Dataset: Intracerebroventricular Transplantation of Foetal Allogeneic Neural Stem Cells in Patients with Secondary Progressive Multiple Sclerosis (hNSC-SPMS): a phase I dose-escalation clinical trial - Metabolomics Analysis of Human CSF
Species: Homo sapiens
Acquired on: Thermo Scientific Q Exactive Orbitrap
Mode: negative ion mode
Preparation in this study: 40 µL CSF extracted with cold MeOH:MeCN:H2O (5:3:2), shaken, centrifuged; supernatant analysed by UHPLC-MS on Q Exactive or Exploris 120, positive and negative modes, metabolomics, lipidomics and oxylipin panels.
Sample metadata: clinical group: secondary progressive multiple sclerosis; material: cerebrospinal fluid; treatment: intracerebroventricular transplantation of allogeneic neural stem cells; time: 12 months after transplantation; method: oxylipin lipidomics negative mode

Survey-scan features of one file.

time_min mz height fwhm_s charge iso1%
4.12 247.1701 5.0e4 2 - -
4.12 270.2153 2.7e4 8 - -
4.12 307.1893 2.6e4 3 - -
4.12 391.2856 7.7e4 2 1 30
4.12 525.0413 6.9e4 2 1 42
4.12 329.0735 4.6e4 2 - -
4.12 434.9910 2.5e4 3 - -
4.13 300.2181 3.4e4 4 - -
4.14 422.3278 5.6e4 2 - -
4.14 393.1510 5.4e4 2 - -
4.14 317.1065 3.1e4 4 - -
4.14 387.1340 2.2e4 2 - -
4.15 429.3010 2.8e5 2 1 33
4.15 277.1445 1.0e5 3 - -
4.15 475.3066 8.8e4 2 1 33
4.15 497.2888 6.1e4 2 - -
4.15 315.1345 3.6e4 2 - -
4.16 499.0721 3.1e4 2 - -
4.16 239.4454 2.4e4 3 - -
4.17 304.9644 2.2e5 2 - -
4.17 232.9244 1.1e5 2 - -
4.17 495.0490 8.6e4 2 1 33
4.17 387.2391 6.8e4 2 - -
4.17 512.9784 5.9e4 2 - -
4.17 311.0630 5.5e4 7 - -
4.17 375.1461 5.3e4 2 - -
4.17 507.0271 5.1e4 2 - -
4.17 347.0114 4.5e4 2 - -
4.17 274.9719 4.3e4 2 - -
4.17 305.9635 4.1e4 2 - -
4.17 434.9624 3.6e4 2 - -
4.17 199.1696 3.3e4 3 - -
4.17 284.9745 3.2e4 2 - -
4.17 380.9967 2.7e4 2 - -
4.18 513.0593 3.1e5 2 1 42
4.18 423.0095 2.1e5 2 1 28
4.18 557.0856 8.2e4 2 1 38
4.18 627.0370 6.3e4 2 1 60
4.18 350.9699 5.3e4 2 - -
4.18 289.9369 4.2e4 20 - -
4.18 313.1815 3.9e4 2 - -
4.18 530.0499 2.8e4 2 - -
4.18 467.0535 2.6e4 2 - -
4.18 464.2373 2.5e4 19 - -
4.18 453.0369 2.2e4 2 - -
4.20 385.3075 2.4e4 3 - -
4.20 271.2281 1.3e5 9 - -
4.20 795.3761 3.4e4 3 1 45
4.21 292.9953 3.1e4 2 - -
4.22 425.0535 2.0e5 3 1 34
4.22 377.1619 4.9e4 3 - -
4.22 302.0222 4.2e4 3 - -
4.22 553.2847 4.1e4 2 - -
4.22 323.1066 1.6e5 3 1 12
4.22 435.0821 7.4e4 3 - -
4.22 401.1228 5.7e4 3 - -
4.22 365.0733 4.8e4 3 - -
4.22 479.1075 3.1e4 3 - -
4.22 350.1254 2.8e4 2 - -
4.22 439.0537 2.5e4 1 - -
4.22 272.2313 2.2e4 9 - -
4.23 499.0724 2.3e5 2 1 38
4.23 349.0554 1.2e5 2 1 22
4.23 283.0859 9.9e4 3 - -
4.23 291.0162 8.1e4 3 - -
4.23 226.9868 5.5e4 2 - -
4.23 233.0281 5.0e4 2 - -
4.23 367.0140 4.4e4 2 - -
4.23 381.0539 2.4e4 3 - -
4.23 183.0108 2.4e4 5 - -
4.23 503.0673 2.2e4 5 - -
4.23 365.1405 1.8e5 6 1 22
4.23 223.3758 7.4e4 6 - -
4.23 240.0637 6.8e4 3 - -
4.23 355.1117 4.5e4 5 - -
4.24 383.2416 1.6e5 3 1 23
4.24 222.6836 3.7e4 5 - -
4.24 451.2295 2.6e4 2 - -
4.24 373.2129 2.5e4 2 - -
4.25 243.1965 4.4e4 3 - -
4.25 559.3854 7.8e4 4 1 30
4.25 495.0488 4.5e4 3 - -
4.25 204.9399 2.9e4 20 - -
4.25 319.1225 2.4e4 7 - -
4.26 313.2385 8.2e4 3 1 17
4.26 284.9743 5.8e4 4 - -
4.26 385.2596 2.2e4 2 - -
4.27 445.0849 2.5e5 5 1 34
4.27 509.1005 1.1e5 2 1 45
4.27 463.0957 9.6e4 2 1 47
4.27 222.6788 5.3e4 3 - -
4.27 321.1744 5.1e4 3 - -
4.27 389.2549 2.3e4 2 - -
4.27 553.1273 4.1e4 2 - -
4.28 357.0139 1.6e5 3 1 25
4.28 375.0248 1.3e5 5 1 22
4.28 441.0328 3.1e4 2 - -
4.28 433.1283 2.4e4 5 - -
4.29 527.0207 3.2e5 2 1 39
4.29 409.0220 8.7e4 2 1 22
4.29 436.9705 8.5e4 3 1 35
4.29 573.0262 7.0e4 2 1 43
4.29 416.3747 4.5e4 2 - -
4.29 377.0385 4.4e4 2 - -
4.29 562.9973 4.3e4 2 1 35
4.29 595.0084 3.4e4 2 - -
4.29 509.0097 2.4e4 3 - -
4.29 391.2703 2.4e4 2 - -
4.29 124.0504 2.2e4 20 - -
4.29 297.2436 2.5e5 3 1 19
4.29 365.2311 2.5e4 3 - -
4.30 167.0192 2.1e5 4 - -
4.30 299.2230 5.2e4 3 - -
4.30 485.0200 4.3e4 3 1 43
4.30 195.0144 3.0e4 3 - -
4.30 495.3111 2.6e4 2 - -
4.30 168.0188 2.2e4 6 - -
4.30 171.1381 2.1e4 6 - -
4.30 282.9950 1.0e5 4 - -
4.30 307.0471 4.8e4 3 - -
4.30 365.0346 3.4e4 2 - -
4.31 277.1842 8.0e4 5 1 15
4.31 479.0171 2.8e4 2 - -
4.32 323.1899 3.7e4 8 - -
4.32 393.2497 2.1e4 1 - -
4.33 425.0536 6.1e4 5 1 43
4.33 312.5040 5.8e4 3 - -
4.33 525.0414 4.2e4 2 1 34
4.33 405.2885 3.7e4 2 - -
4.33 363.0771 2.5e4 2 - -
4.34 300.0256 2.6e5 7 - -
4.34 317.0714 1.6e5 2 1 14
4.34 627.1646 9.5e4 2 1 59
4.34 269.0340 7.9e4 3 - -
4.34 313.6572 6.1e4 3 - -
4.34 242.0378 5.6e4 3 - -
4.34 243.0355 4.5e4 3 - -
4.34 381.0536 4.5e4 3 - -
4.34 312.4969 3.5e4 2 - -
4.34 519.1029 3.0e4 1 - -
4.34 558.0174 3.0e4 3 - -
4.34 353.0490 2.8e4 3 - -
4.34 541.0369 2.4e4 2 - -
4.34 292.9949 2.4e4 4 - -
4.34 416.0020 2.3e4 2 - -
4.34 197.0926 2.3e4 18 - -
4.34 415.0036 2.2e4 2 - -
4.34 472.3393 2.2e4 3 - -
4.34 517.0462 7.8e4 2 1 38
4.34 459.0071 5.7e4 3 1 27
4.34 403.1104 5.0e4 3 - -
4.34 437.0247 3.8e4 2 - -
4.34 318.9804 3.2e4 2 - -
4.34 388.3429 2.6e4 2 - -
4.35 463.0593 1.1e5 3 1 42
4.35 299.2589 3.9e4 4 - -
4.35 527.0751 2.6e4 3 - -
4.35 291.1604 1.1e5 5 1 20
4.35 411.2696 2.3e4 2 - -
4.35 456.3446 2.1e4 2 - -
4.36 521.0828 2.3e5 3 1 40
4.36 301.0233 1.8e5 6 - -
4.36 585.0993 1.0e5 2 1 47
4.36 575.0704 7.1e4 2 - -
4.36 577.0676 4.5e4 2 - -
4.37 225.0072 2.6e5 7 - -
4.37 315.0579 4.5e4 1 - -
4.37 449.0615 4.5e4 3 - -
4.37 367.0139 3.1e4 2 - -
4.37 407.2571 1.1e5 2 - -
4.38 279.1636 2.6e5 3 - -
4.38 226.9866 4.6e4 4 - -
4.38 435.2963 4.6e4 3 - -
4.38 348.2214 1.2e5 2 - -
4.39 270.2075 2.0e5 3 - -
4.39 377.1616 1.7e5 3 - -
4.39 212.0453 1.1e5 3 - -
4.39 301.0054 9.6e4 3 - -
4.39 358.9932 8.4e4 4 - -
4.39 125.0707 4.8e4 5 - -
4.39 377.2730 2.3e5 33 - -
4.39 169.0157 1.5e5 3 - -
4.39 152.9669 1.4e5 3 - -
4.39 477.1289 1.1e5 3 - -
4.39 632.0359 1.0e5 5 1 58
4.39 132.9758 9.4e4 2 - -
4.39 213.0250 8.8e4 3 - -
4.39 465.1100 8.8e4 2 - -
4.39 165.5561 6.3e4 3 - -
4.40 147.0293 3.3e5 3 - -
4.40 153.0020 2.5e5 3 - -
4.40 357.0138 2.1e5 5 - -
4.40 376.0424 1.9e5 2 - -
4.40 427.0677 1.7e5 3 - -
4.40 168.0188 1.5e5 3 - -
4.40 136.9720 1.2e5 2 - -
4.40 213.0425 9.8e4 3 - -
4.40 323.1686 9.5e4 3 - -
4.40 166.2630 2.5e5 2 - -
4.40 165.8149 2.0e5 2 - -
